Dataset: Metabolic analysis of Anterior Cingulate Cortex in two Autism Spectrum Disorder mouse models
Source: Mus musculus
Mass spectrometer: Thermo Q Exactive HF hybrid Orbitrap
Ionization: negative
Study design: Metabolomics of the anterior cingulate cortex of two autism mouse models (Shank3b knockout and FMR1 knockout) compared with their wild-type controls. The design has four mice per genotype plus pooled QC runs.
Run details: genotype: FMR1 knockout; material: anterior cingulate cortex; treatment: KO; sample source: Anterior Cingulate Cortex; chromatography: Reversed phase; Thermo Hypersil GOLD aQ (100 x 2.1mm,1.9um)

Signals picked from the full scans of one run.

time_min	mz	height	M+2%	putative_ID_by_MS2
14.29	325.1847	1.1e8	4
14.29	425.1106	1.3e7	5
14.29	295.2284	1.1e7	-	C18H31O3-
14.31	293.1798	2.6e7	4	C14H29O4S-
14.31	393.1052	2.2e6	-
14.32	297.2440	7.5e6	-
14.32	434.2379	2.4e6	6
14.34	411.3236	3.3e6	-
14.35	227.2020	1.9e8	1
14.35	619.2901	2.2e7	8
14.35	219.1759	1.2e7	1
14.35	271.2283	1.2e7	-
14.35	325.2177	7.8e6	-
14.37	568.2686	1.1e8	6
14.37	410.2378	3.8e7	3
14.37	301.2178	3.4e7	2	C20H29O2-
14.37	555.2737	2.4e7	6
14.37	510.1632	4.6e6	-
14.37	685.2093	4.5e6	19
14.37	549.4023	3.4e6	-
14.37	684.2105	2.6e6	-
14.37	590.2514	2.4e6	-
14.37	142.0677	1.3e6	-
14.38	544.2691	2.8e6	-
14.40	277.2178	3.0e7	2
14.40	531.2740	7.7e6	6
14.41	552.3319	3.5e6	6
14.43	343.1409	2.2e6	-
14.43	360.2550	1.3e6	-
14.45	524.2789	6.9e7	5
14.45	507.2740	1.4e6	-
14.46	399.1703	7.7e6	9
14.46	459.1918	3.5e6	12
14.46	265.2177	1.4e6	-
14.49	500.2792	3.1e7	5
14.49	253.1409	1.4e6	-
14.51	297.2440	1.7e7	2	C18H33O3-
14.51	626.3477	1.5e7	8
14.51	335.2208	1.7e6	-
14.51	820.5528	1.3e6	-
14.52	253.2176	4.1e8	1
14.52	575.4178	9.7e6	12
14.52	299.2597	1.3e6	-
14.52	589.4334	1.3e6	-
14.52	359.2419	1.3e6	-
14.54	602.3475	2.0e7	6
14.54	337.2059	1.3e7	-
14.54	439.1261	7.2e6	-
14.54	307.2284	5.9e6	-
14.55	339.2004	9.3e7	4
14.55	301.2178	1.4e6	-
14.55	342.2657	1.4e6	-
14.55	393.2314	1.3e6	-
14.57	870.5676	2.8e6	20
14.57	362.2379	2.3e6	-
14.58	571.2898	7.8e6	-
14.58	413.1860	3.1e6	-
14.58	503.1958	2.2e6	-
14.58	578.3473	2.2e6	-
14.60	655.4747	3.0e7	13
14.60	433.2579	1.3e7	-
14.60	677.4567	8.4e6	13
14.60	432.2619	6.3e6	-
14.60	409.2365	5.7e6	-
14.60	607.4268	2.8e6	-
14.60	229.1965	1.9e6	-
14.60	707.4571	1.8e6	-
14.60	325.1818	1.8e6	-
14.60	504.1948	1.7e6	-
14.60	875.6460	1.6e6	-
14.60	846.5660	1.6e6	-
14.60	692.4444	1.6e6	-
14.60	329.3046	1.6e6	-
14.60	722.5135	1.3e6	-
14.60	327.2330	2.8e9	3
14.60	649.4340	7.0e7	15
14.60	283.2436	3.0e7	-
14.60	663.4495	8.0e6	13	C38H63O9-
14.60	427.1589	7.7e6	-
14.60	693.4412	5.7e6	15
14.60	325.1755	2.8e6	-
14.60	1040.6361	1.5e6	-
14.60	741.4272	1.4e6	-
14.63	631.4746	1.9e7	11
14.63	653.4576	5.1e6	-
14.63	483.2735	4.3e6	-	LPG 16:0, C22H45O9P [M-H]-
14.64	241.2177	2.3e7	-
14.64	303.1323	1.6e7	-
14.64	381.2320	9.1e6	-
14.64	409.2578	8.9e6	-
14.64	717.4252	1.5e6	-
14.64	570.2845	1.5e6	-
14.64	772.5297	1.3e6	-	C45H76NO7P [M-H]-
14.66	259.2432	8.2e6	-
14.66	385.2363	7.7e6	-
14.66	408.2613	4.8e6	-
14.66	437.2505	3.2e6	-
14.66	304.8400	2.9e6	-
14.66	929.6211	2.0e6	35
14.66	479.2116	1.4e6	-
14.66	668.4432	1.3e6	-
14.66	303.2328	5.2e9	2
14.66	607.4744	6.1e7	10
14.66	629.4571	1.5e7	-
14.66	403.1591	1.3e7	-
14.66	639.4496	1.2e7	19
14.66	669.4415	6.3e6	16
14.66	798.5681	3.7e6	-
14.66	851.6457	2.9e6	27
14.66	301.6478	2.3e6	-
14.66	436.2537	2.3e6	-
14.66	967.6345	2.3e6	-
14.66	480.1939	2.0e6	-
14.66	683.4559	1.9e6	-
14.66	723.4685	1.7e6	-
14.66	522.2207	1.6e6	-
14.66	523.2183	1.4e6	-
14.68	625.4336	1.4e8	14
14.68	968.6354	3.3e6	36
14.68	724.4146	1.5e6	-
14.68	156.3588	1.5e6	-
14.68	285.2232	1.3e6	-
14.68	478.2136	1.3e6	-
14.68	485.2835	1.8e7	7
14.68	421.1182	3.0e6	-
14.68	302.2906	2.9e6	-
14.68	479.1952	2.2e6	-
14.68	386.2407	1.6e6	-
14.68	723.4169	1.3e6	-
14.69	301.6392	2.8e6	-
14.69	410.2610	1.8e6	-
14.69	465.1249	1.4e6	-
14.69	479.1413	1.4e6	-
14.70	583.4739	1.4e6	-
14.70	419.2280	1.3e6	-
14.71	279.2333	6.6e8	2
14.71	381.2140	1.2e8	6
14.71	321.1929	3.3e7	7
14.71	601.4337	2.4e7	15
14.71	425.2586	6.4e6	-
14.71	452.2791	4.6e6	-	LPE 16:0, C21H44NO7P [M-H]-
14.71	367.1976	2.7e6	-
14.71	605.4561	2.1e6	-
14.71	299.2590	1.6e6	-
14.72	388.2536	4.7e6	-
14.72	597.3056	4.7e6	-	LPI 18:1, C27H51O12P [M-H]-
14.72	615.4491	3.0e6	-
14.72	379.2155	2.7e6	-
14.72	361.2364	2.3e6	-
14.72	365.1997	2.2e6	-
14.72	427.2014	1.6e6	-
14.73	335.2086	1.8e7	-
14.73	100.9339	3.0e6	-
14.73	393.2314	2.2e6	-
14.73	123.0123	1.9e6	-
14.73	278.2492	1.7e6	-
14.75	305.2491	9.7e6	-
14.75	469.2852	3.1e6	-	C22H45O8S-
14.75	866.5937	2.3e6	-	PC 38:5, C46H82NO8P [M+CH3COO]-
14.76	509.2895	7.5e6	5
14.76	522.2846	5.3e6	-
14.78	489.2786	2.1e6	-
14.78	513.3112	1.5e6	-
14.79	329.2491	5.6e7	3	C22H33O2-
14.79	554.3470	5.5e7	6
14.79	267.2335	4.2e7	1
14.79	480.3108	4.3e6	5
14.79	409.2360	3.7e6	3
14.81	160.9359	4.2e6	-
14.81	570.3422	1.8e6	-
14.81	540.3317	1.4e6	-
14.82	572.3005	1.9e6	-	C28H47NO9P-
14.82	343.1408	1.8e6	-
14.82	142.9253	1.5e6	-
14.84	478.2949	6.3e6	-
14.84	321.2110	2.0e6	-
14.87	473.2836	7.2e6	5	C28H42O4P-
14.87	255.1547	3.9e6	-
14.87	528.3104	2.3e6	-
14.87	816.5779	1.7e6	-	PC 34:2, C42H80NO8P [M+CH3COO]-
14.87	750.5676	2.2e6	15
14.87	916.4727	1.8e6	-
14.89	305.2490	1.5e8	2
14.91	511.4741	5.8e6	8
14.91	337.2366	5.0e6	-
14.91	803.6462	2.4e6	29
14.91	577.4335	1.8e6	-
14.91	431.1958	1.6e6	-
14.91	506.3259	1.6e6	-
14.91	309.2421	1.4e6	-
14.91	316.2551	1.4e6	-
14.92	255.2329	1.8e9	1
14.92	591.4492	1.8e7	11
14.92	776.5830	8.3e6	15
14.92	317.2507	5.0e6	-
14.92	361.2576	4.3e6	-
14.92	533.4559	3.7e6	-	C32H62NaO4-
14.92	543.4632	2.7e6	-
14.92	360.2613	2.4e6	-
14.93	580.3629	2.5e7	7
